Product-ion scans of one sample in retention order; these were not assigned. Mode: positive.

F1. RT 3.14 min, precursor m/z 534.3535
top, above 50% of base peak: 403.2563
high, 15-50%: 100.1152 404.2642 534.3521
mid, 4-15%: 163.0795 207.0938 252.1236 263.1443 268.1301 301.0440 308.0426 321.0673 337.0420 361.2184 372.1103 375.2674 380.1583 449.1678 465.0951 471.1193 506.2683 518.2422

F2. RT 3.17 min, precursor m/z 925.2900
top, above 50% of base peak: 922.0095
high, 15-50%: 923.0145
mid, 4-15%: 677.9789

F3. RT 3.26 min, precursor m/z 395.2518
top, above 50% of base peak: 395.2516
high, 15-50%: 250.1412 268.1505
mid, 4-15%: 122.0948 141.0509 166.0848 168.0995 196.0926 200.1688 228.1590 251.1445 281.1812 323.1925
low, below 4%: 100.1161 107.9680 121.1006 257.1319 296.1260 330.7153 335.1956 339.2086 393.2992

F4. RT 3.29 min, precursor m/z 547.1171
top, above 50% of base peak: 547.1179
high, 15-50%: 418.1309 545.2887
mid, 4-15%: 134.9821 167.0606 193.0814 208.0315 221.0938 224.0303 295.0721 317.1635 331.1070 333.0283 377.0217 387.1638 409.1554 455.1690 458.0994 471.2172 481.2169 508.9992 532.3135

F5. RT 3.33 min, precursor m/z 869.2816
top, above 50% of base peak: 184.0413 867.2797 869.2805
high, 15-50%: 166.0344 190.0137 253.1931 374.0942 744.4976 831.3025
mid, 4-15%: 140.1055 158.1235 289.2145 337.3089 378.0684 395.2575 417.2429 535.1895 599.0909 650.2938 668.4016 702.2138 731.5642

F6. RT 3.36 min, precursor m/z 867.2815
top, above 50% of base peak: 867.2791
high, 15-50%: 140.0499 166.0309 176.1250 184.0418 271.1996 347.1277
mid, 4-15%: 141.1084 153.9982 172.0065 185.0524 190.0194 357.1090 360.1184 396.0450 537.1837 545.1722 561.1129 718.2283 831.3071 833.2984 864.3967

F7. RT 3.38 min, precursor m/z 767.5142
top, above 50% of base peak: 395.2516
high, 15-50%: 250.1409 268.1529 396.2576
mid, 4-15%: 141.0513 168.0979 178.0808 196.0938 197.0994 200.1621 228.1571 251.1425 269.1495 323.2041 397.2634 765.3236

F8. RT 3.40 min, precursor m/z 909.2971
top, above 50% of base peak: 909.2944
high, 15-50%: 128.1080 140.0548 141.0611 166.0364 172.0117 184.0413 357.1113 545.1950
mid, 4-15%: 122.1586 190.0175 311.1207 331.2219 414.0509 514.2799 640.0122 682.1919 761.2401 766.1852 809.6968 831.3126 906.2847

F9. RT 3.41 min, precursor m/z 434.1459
top, above 50% of base peak: 184.0418
high, 15-50%: 166.0327
mid, 4-15%: 138.0353 142.0462 146.1170 153.9956 159.1411 167.0331 172.0062 185.0449 187.0427 190.0174 214.0365 289.2105 329.1146 334.1215 351.7003 357.1059 377.1258 392.2321 408.0829 434.1414

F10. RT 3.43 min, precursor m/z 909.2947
top, above 50% of base peak: 184.0426 909.2908
high, 15-50%: 156.0995 172.0049 185.0452 190.0167 357.1101 362.0565 502.2327 577.2059 690.3047 798.2292 874.3110
mid, 4-15%: 141.0729 200.1275 342.0662 361.0707 372.1292 389.1403 503.2318 543.0881 693.2703

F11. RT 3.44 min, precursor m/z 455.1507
top, above 50% of base peak: 184.0425 312.1787
high, 15-50%: 157.0839 166.0316 185.0442 434.1548 435.1502 453.1403
mid, 4-15%: 100.1109 167.0374 172.0025 190.0186 212.0013 252.1139 289.2140 313.1825 362.0660 389.1280 397.1071 436.1324 443.1684 455.1561

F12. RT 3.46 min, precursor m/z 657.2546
top, above 50% of base peak: 657.2533
high, 15-50%: 250.1426 525.2137 536.2368 537.2195 538.2253 570.2449 655.2401
mid, 4-15%: 202.1258 226.9620 227.0999 419.1389 510.2328 511.2316 513.2181 514.2150 526.2126 571.2545 572.2365 594.2208 597.2260 654.2927

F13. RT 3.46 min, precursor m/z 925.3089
top, above 50% of base peak: 922.0089
high, 15-50%: 923.0146
mid, 4-15%: 100.1121 677.9780 789.9878 923.3060 925.3047

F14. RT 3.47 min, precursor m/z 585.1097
top, above 50% of base peak: 585.1057
high, 15-50%: 211.9986 360.1219 583.0916
mid, 4-15%: 139.0729 158.9677 166.0256 184.0418 212.9980 251.1476 316.1378 361.1248 363.6505 366.0936 394.0901 402.0640 461.9620 489.1216 505.1292 505.2918 541.1659 566.7126

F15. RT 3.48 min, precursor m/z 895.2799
top, above 50% of base peak: 184.0427 895.2809
high, 15-50%: 114.0911 153.9951 158.1199 172.0050 190.0185 257.1848 357.1097 379.0875 428.1842 616.2433 728.2151 891.3425
mid, 4-15%: 96.0935 100.1145 140.1079 176.1223 186.1149 517.2037 547.1730 721.1727

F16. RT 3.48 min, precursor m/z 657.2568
top, above 50% of base peak: 657.2529
high, 15-50%: 570.2433
mid, 4-15%: 436.0323 513.2167 514.2626 523.1870 525.2409 526.2169 527.2209 535.2297 536.2272 537.2301 555.2244 558.2568 571.2441 571.3165 580.2200 586.2712 595.2538 597.2344 598.2504 599.2527

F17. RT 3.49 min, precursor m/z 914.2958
top, above 50% of base peak: 911.2925 912.2936
high, 15-50%: 128.1047 172.0066 184.0413 190.0151 331.2205 910.2991 914.2869
mid, 4-15%: 140.0527 140.1094 156.1012 166.0317 167.0432 185.0458 191.0195 357.1076 378.0715 379.0723 730.2142 760.2390 875.3120

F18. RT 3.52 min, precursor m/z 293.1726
top, above 50% of base peak: 293.1718
high, 15-50%: 233.1498
mid, 4-15%: 158.9625 165.0526 189.9962 193.1531 215.1122 218.1676 225.1427 234.9927 237.1609 254.1246 261.1427 274.9351 277.1790 290.1422 291.1629 291.2348

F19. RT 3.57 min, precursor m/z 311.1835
top, above 50% of base peak: 237.1091 311.1819
high, 15-50%: 293.1666 309.2032
mid, 4-15%: 97.0637 112.0110 134.0748 165.0886 167.1019 177.0852 196.1043 197.1093 210.0860 224.1391 241.9571 258.9349 265.1396 267.0295 274.0513 276.1608 291.1901 294.1802

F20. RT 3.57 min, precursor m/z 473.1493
top, above 50% of base peak: 455.1611 455.6606 456.1594 473.1494
high, 15-50%: 100.1133 166.0296 184.0427 212.0005 329.1799 333.3359 351.1009 457.1402 457.1715 462.7070
mid, 4-15%: 124.0421 140.0535 263.0473 299.7054 319.0588 392.1964 411.1140 433.1282

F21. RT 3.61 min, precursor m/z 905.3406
top, above 50% of base peak: 184.0416 905.3461
high, 15-50%: 100.1149 140.0530 158.1258 166.0319 172.0063 190.0165 211.1461 222.1455 233.0776 242.8248 245.0723 253.1919 331.2198 357.1078 378.0775 389.1362 760.2488 764.1879 819.0624 903.3337

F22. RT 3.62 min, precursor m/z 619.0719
top, above 50% of base peak: 619.0702
high, 15-50%: 211.9991 394.0839 400.0566 583.0916
mid, 4-15%: 181.9886 340.0433 350.0927 395.0899 396.0832 401.0592 539.1039 541.1035 584.0951 585.0986
low, below 4%: 91.0594 162.0340 311.1312 420.4891 484.2122 575.0617 578.7161

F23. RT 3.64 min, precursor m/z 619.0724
top, above 50% of base peak: 619.0720
high, 15-50%: 211.9985 394.0825 400.0587 583.0948
mid, 4-15%: 213.0000 213.9953 333.1612 350.0954 395.0870 396.0809 402.0545 539.0973 584.1027 585.0937
low, below 4%: 184.0408 328.1708 352.0922 358.1057 523.0795 525.0811 586.0889

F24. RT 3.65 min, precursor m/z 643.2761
top, above 50% of base peak: 641.2613 643.2722
high, 15-50%: 233.9796 235.0293 301.2449 344.1678 416.0674 418.0616 581.2370 582.2417 593.2308 641.0536
mid, 4-15%: 228.1542 480.2740 519.1993 537.2545 555.2416 581.4673 605.0753 626.2203 640.2341 641.4047

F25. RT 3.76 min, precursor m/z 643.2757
top, above 50% of base peak: 643.2753
mid, 4-15%: 341.2105 519.2367 533.2129 537.2472 565.2438 566.2458 583.2524 584.2614 585.2688 593.2340 611.2551 625.2660 641.2570
low, below 4%: 228.1574 498.3146 520.2038 525.2453 538.2509 540.2220 556.2699 594.2424

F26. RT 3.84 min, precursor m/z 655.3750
top, above 50% of base peak: 572.2586 655.3773
high, 15-50%: 141.0482 210.1437 250.1403 485.2151 486.2281 500.2343 511.2261 526.2219 535.1915 537.2451 537.3301 539.2245 541.2372 551.2119 573.2671 599.2480 600.2623 615.2740 652.4332 653.3919

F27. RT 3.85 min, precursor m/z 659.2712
top, above 50% of base peak: 659.2702
high, 15-50%: 599.2495
mid, 4-15%: 485.2140 486.2206 500.2386 512.2539 527.2664 528.2575 537.2524 538.2598 541.2422 572.2590 573.2598 600.2473 655.3801 656.3832 657.2720
low, below 4%: 501.2487 511.2354 525.2118 526.2205 551.2397

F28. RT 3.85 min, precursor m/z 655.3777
top, above 50% of base peak: 572.2593 655.3737
high, 15-50%: 141.0504 228.1613 250.1407 268.1535 485.2155 511.2322 537.2465 537.3186 541.2667 581.2371 599.2448 600.2507 637.3632 641.2616 653.3605
mid, 4-15%: 178.0929 451.2495 507.2469 527.2607 561.2680

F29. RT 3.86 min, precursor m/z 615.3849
top, above 50% of base peak: 228.1594
high, 15-50%: 100.1116 200.1636 229.1660 313.1847 314.1564 388.2350 469.3290
mid, 4-15%: 155.8317 156.1367 196.0267 201.1709 312.1826 325.1707 343.1862 374.0476 404.2263 426.1811 470.3418 496.2776 560.9615 574.1238

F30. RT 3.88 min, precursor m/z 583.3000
top, above 50% of base peak: 329.0984 583.2992
high, 15-50%: 229.0478 330.1010 456.2014
mid, 4-15%: 111.0252 184.0410 189.0565 210.1473 228.1539 286.1622 297.1061 374.1283 396.1834 469.2352 488.0251 492.0477 498.7723 506.1762 511.3859 535.1869 565.2261

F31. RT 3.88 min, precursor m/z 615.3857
top, above 50% of base peak: 228.1597
high, 15-50%: 200.1636 229.1610 312.1780
mid, 4-15%: 100.1127 141.0492 201.1716 210.1478 224.1300 228.1991 388.2314 394.2683 406.0529 458.5080 472.1260 531.2390 541.8192 557.1448 562.1876 583.0898 612.2880 613.2389

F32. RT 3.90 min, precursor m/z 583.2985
top, above 50% of base peak: 329.0977 583.2979
high, 15-50%: 456.1955
mid, 4-15%: 166.1230 175.0726 199.1009 210.1446 221.2207 229.0459 323.2281 330.1082 331.1053 412.1959 419.0695 421.9918 437.2134 457.2198 476.1649 508.2713 533.1948 563.0229 581.3444

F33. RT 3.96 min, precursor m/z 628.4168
top, above 50% of base peak: 328.1765
high, 15-50%: 173.0806 301.2462
mid, 4-15%: 100.1141 101.0220 156.1349 183.0811 200.1628 201.0747 210.1460 228.1643 329.1723 383.0625 433.2361 441.1763 471.2660 527.2192 543.5488 567.2913 608.7082 625.4635 626.2809

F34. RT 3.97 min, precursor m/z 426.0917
top, above 50% of base peak: 184.0424
high, 15-50%: 166.0318
mid, 4-15%: 155.1393 167.0438 168.0257 185.0432 186.0441 201.9958 202.0506 203.0566 204.0533 225.0472 260.1470 291.0923 310.9486 331.1521 336.8920 344.9324 369.8177 395.1345 423.2729 426.0901

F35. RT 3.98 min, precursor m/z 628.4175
top, above 50% of base peak: 328.1749
high, 15-50%: 100.1120 156.1397 228.1571 329.1781
mid, 4-15%: 101.0251 125.1018 174.0807 200.1659 208.0917 229.1581 236.0404 301.2476 302.2504 330.1822 354.2055 437.1820 500.2271 555.5677 559.6989 607.3046 615.2369

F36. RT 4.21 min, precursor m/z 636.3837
top, above 50% of base peak: 634.4045 636.3833
high, 15-50%: 141.0530 178.0904 198.1486 225.0731 280.1488 352.1694 507.3047 523.3340
mid, 4-15%: 109.0273 125.0171 168.0981 210.1448 242.1333 250.1369 254.1336 312.0549 380.2032 381.2109 494.2266 507.1888

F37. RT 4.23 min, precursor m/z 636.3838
top, above 50% of base peak: 634.4022 636.3821
high, 15-50%: 168.1025 210.1469 225.0732 268.1514 352.1782 380.2019 381.2399
mid, 4-15%: 141.0558 228.1525 229.1582 232.1304 256.1560 280.1540 386.8423 507.2065 508.3075 517.2130 552.2363 592.4044 633.4137

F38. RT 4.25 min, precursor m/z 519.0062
top, above 50% of base peak: 210.1533 323.2296 405.2748
high, 15-50%: 100.1115 109.1021 157.1337 168.0242 182.0672 195.0803 235.2063 298.1293 307.1696 371.0357 383.2927 441.6988 480.4766 483.2838 498.4866 501.0151 508.0158 516.3392 517.2520

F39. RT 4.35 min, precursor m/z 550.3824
top, above 50% of base peak: 550.3792
high, 15-50%: 141.0510 250.1435 268.1511
mid, 4-15%: 100.1168 142.0579 151.9847 156.1378 168.0986 169.1095 191.1198 196.0867 200.1649 251.1420 269.1475 297.1986 403.1822 441.3097 456.2986 520.4905 526.9763 529.1078

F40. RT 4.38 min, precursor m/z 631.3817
top, above 50% of base peak: 228.1575
high, 15-50%: 100.1146 200.1635 210.1527 225.0733 229.1628 352.1736
mid, 4-15%: 201.1789 250.1440 251.1508 262.0571 263.1602 353.1710 365.2108 404.2229 480.2616 509.2905 534.5699 537.0854 567.4046 578.3659 629.2966

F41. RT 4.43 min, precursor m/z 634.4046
top, above 50% of base peak: 225.0749 228.1594 634.4020
high, 15-50%: 100.1108 200.1641 210.1492 229.1633 352.1729 479.2647
mid, 4-15%: 141.0548 156.1373 156.9865 226.0796 230.1566 268.1494 324.8547 404.2326 552.2602 591.3810 615.7479 632.3510 632.4210

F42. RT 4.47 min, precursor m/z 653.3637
top, above 50% of base peak: 653.3601
high, 15-50%: 250.1419
mid, 4-15%: 141.0516 142.0555 168.1015 196.0934 200.1646 268.1527 269.1557 395.2531 519.3439 537.3469 553.3076
low, below 4%: 100.1118 121.0260 230.1030 277.1967 535.4259 537.0206 643.2479 646.7812 650.3818

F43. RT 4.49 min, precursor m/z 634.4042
top, above 50% of base peak: 228.1591
high, 15-50%: 100.1132 200.1636 225.0736 634.4072
mid, 4-15%: 141.0483 210.1481 226.0787 229.1625 230.1636 232.1374 318.9839 352.1735 355.2521 404.2282 479.2659 550.3690

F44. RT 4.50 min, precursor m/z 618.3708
top, above 50% of base peak: 550.3816
high, 15-50%: 228.1596 250.1417 551.3878
mid, 4-15%: 156.1349 168.1003 196.0913 198.1220 200.1658 201.1647 229.1643 268.1471 295.1970 395.2464 402.0839 454.1074 472.4371 552.3797 553.8889 577.3992 598.2494 615.4041

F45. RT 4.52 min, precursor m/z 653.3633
top, above 50% of base peak: 653.3630
high, 15-50%: 141.0508 168.0968 200.1612 250.1401 268.1502 537.3508
mid, 4-15%: 135.0560 196.0936 228.1562 243.9456 269.1542 300.2500 348.1780 395.2544 406.8474 426.2137 516.0911 519.3349 553.3147 568.2130 650.3928

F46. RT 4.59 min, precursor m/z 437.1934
top, above 50% of base peak: 437.1949
mid, 4-15%: 165.1650 180.0585 183.1187 193.0314 198.0605 201.1902 206.8874 212.0725 244.1041 256.1496 264.1329 270.9235 304.8925 310.8712 317.1170 337.2243 340.0261 354.1603 375.8124 397.8846 419.6973

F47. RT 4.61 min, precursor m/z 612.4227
top, above 50% of base peak: 312.1800
high, 15-50%: 210.1471 228.1595 313.1814
mid, 4-15%: 100.1131 179.0931 185.0847 201.1649 229.1667 230.1726 301.2473 313.2409 387.2890 388.2950 460.8635 465.2890 466.2910 466.3273 468.3323 496.8450 541.3929 584.3375

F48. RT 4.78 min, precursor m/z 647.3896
top, above 50% of base peak: 250.1405 395.2502 537.3501 606.4072
high, 15-50%: 168.0995 212.1638 268.1506 538.3556 607.4095 632.3867
mid, 4-15%: 141.0532 178.0836 196.0945 213.1653 228.1588 234.1479 256.1541 323.1908 396.2563 506.3540 519.3396 633.3992

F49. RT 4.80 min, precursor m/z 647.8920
top, above 50% of base peak: 250.1403 395.2500 537.3499 606.4068
high, 15-50%: 141.0537 168.0993 196.0929 212.1649 234.1500 256.1546 268.1503 506.3590 538.3546 607.4122 632.3856
mid, 4-15%: 178.0826 228.1584 251.1447 323.1916 437.2977 519.3394 633.3868

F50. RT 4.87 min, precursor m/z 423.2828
top, above 50% of base peak: 423.2818
mid, 4-15%: 140.1454 141.0469 216.0912 220.0413 228.1570 265.1367 267.7390 270.0824 288.9099 298.9341 323.2363 327.1548 328.6613 330.0193 338.7539 341.6761 358.6732 359.8086 377.1295 380.1425 412.0063

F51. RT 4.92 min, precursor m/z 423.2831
top, above 50% of base peak: 423.2829
mid, 4-15%: 323.2285
low, below 4%: 114.0571 146.1217 207.1109 251.9054 288.9162 307.8572 311.6859 312.0304 324.2338 329.0655 343.1530 345.2392 355.9080 362.0092 362.1758 362.2099 371.3732 412.3861 420.2236 420.6929

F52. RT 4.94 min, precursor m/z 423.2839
top, above 50% of base peak: 423.2841
mid, 4-15%: 323.2282
low, below 4%: 152.0535 166.0231 211.1057 224.8949 266.1587 268.1169 287.1024 288.9264 305.1881 309.1472 320.2581 320.8639 324.2346 333.6813 339.0655 351.9093 357.1257 359.2653 371.2122 390.1382

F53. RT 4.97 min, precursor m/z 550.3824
top, above 50% of base peak: 550.3813
high, 15-50%: 168.0960
mid, 4-15%: 141.0531 142.0603 154.0898 155.0920 175.1200 196.0965 229.9220 240.0444 268.1507 326.9062 395.2462 422.2290 484.6803 490.3184 509.0075 512.2187 519.5101 526.4924 527.4954 528.4991

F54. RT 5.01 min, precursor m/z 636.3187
top, above 50% of base peak: 636.3173
high, 15-50%: 579.2958 634.4016
mid, 4-15%: 99.0483 100.1121 225.0732 235.1330 250.1384 295.2036 424.2928 474.2319 502.2558 519.2734 545.2596 547.2654 548.2715 549.2780 554.1282 566.3555 573.2389 580.3031 605.2749

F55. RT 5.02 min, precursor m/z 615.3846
top, above 50% of base peak: 228.1592
high, 15-50%: 200.1630 229.1644 312.1830
mid, 4-15%: 100.1115 101.1210 196.0991 198.1005 210.1463 220.1210 226.9516 230.1651 230.9372 240.1562 313.1781 389.2418 390.7983 420.1379 443.0719 472.7663 580.9346 597.2280

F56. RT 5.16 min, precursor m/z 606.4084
top, above 50% of base peak: 606.4084
high, 15-50%: 212.1624 234.1422 250.1391
mid, 4-15%: 86.9438 100.1089 101.1110 122.9429 168.0999 213.1695 268.1527 295.2061 341.0803 347.6953 449.7328 507.3658 509.6231 565.0811 567.0806 568.0830 579.1466 603.0536

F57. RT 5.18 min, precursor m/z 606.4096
top, above 50% of base peak: 606.4062
high, 15-50%: 212.1665
mid, 4-15%: 97.1225 141.0540 168.0977 196.0943 213.1654 228.1608 234.1448 250.1418 268.1506 323.1880 363.1651 395.2578
low, below 4%: 169.0992 178.0861 219.7904 219.8583 269.1518 295.2032 410.2549 500.8638

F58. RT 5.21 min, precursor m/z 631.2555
top, above 50% of base peak: 228.1595 240.1596 262.1418
high, 15-50%: 100.1119 116.0720 141.0543 166.0847 168.0995 196.0940 200.1640 225.0771 250.1465 323.2013 395.2527 443.3152 525.0735 543.3958 546.4017 606.0546 629.2219 629.3504 631.2559

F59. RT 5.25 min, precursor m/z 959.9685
top, above 50% of base peak: 959.9607
mid, 4-15%: 282.0591 309.1049 333.1612 397.2137 500.2042 552.1851 595.9732 601.3542 642.2841 686.4319 687.7675 698.7303 814.4030 850.7534 865.2921 870.9529 899.2072 920.2529 932.1194 941.5374 942.9059

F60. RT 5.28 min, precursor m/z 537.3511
top, above 50% of base peak: 537.3483
high, 15-50%: 141.0519
mid, 4-15%: 46.0680 111.1153 138.1380 159.0681 168.1026 185.1279 200.1668 240.0536 250.1414 251.0719 251.1435 269.1573 301.0953 438.3176 452.1458 453.1790 480.4785 510.8051 528.4990 533.4107

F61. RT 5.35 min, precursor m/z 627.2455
top, above 50% of base peak: 627.2433
high, 15-50%: 495.1990 549.2076 568.2244 577.2070 609.2357
mid, 4-15%: 228.1545 347.1871 493.1867 503.2059 505.1902 521.2176 522.2153 525.2466 537.1978 550.2150 559.1934 565.2053 567.2313 572.8272 607.2530 625.2439

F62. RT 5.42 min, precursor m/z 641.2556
top, above 50% of base peak: 641.2568
high, 15-50%: 579.2229 580.2262 581.2272
mid, 4-15%: 210.1481 242.1777 402.2878 492.1942 519.8644 535.2359 537.2278 542.2150 551.2297 554.2161 555.2230 565.2142 582.2381 591.2181 599.2469 638.3628 639.2702 639.3784

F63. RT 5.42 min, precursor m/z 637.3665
top, above 50% of base peak: 250.1400 579.2282 634.4030 637.3635
high, 15-50%: 141.0521 200.1697 210.1467 228.1630 233.1474 348.6871 352.1856 509.1926 520.2114 535.2303 539.1957 544.2404 546.8344 554.2166 566.2014 581.2402 635.3711 635.4069

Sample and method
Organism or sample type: Cyanobacteria
Acquired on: maXis
Preparation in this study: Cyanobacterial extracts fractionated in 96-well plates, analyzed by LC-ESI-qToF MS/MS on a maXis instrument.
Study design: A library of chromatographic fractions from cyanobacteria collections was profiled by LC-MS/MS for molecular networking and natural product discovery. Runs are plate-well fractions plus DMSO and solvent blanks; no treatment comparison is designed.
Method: LC-ESI-qToF MS/MS, maXis
Study: Cyanobacteria
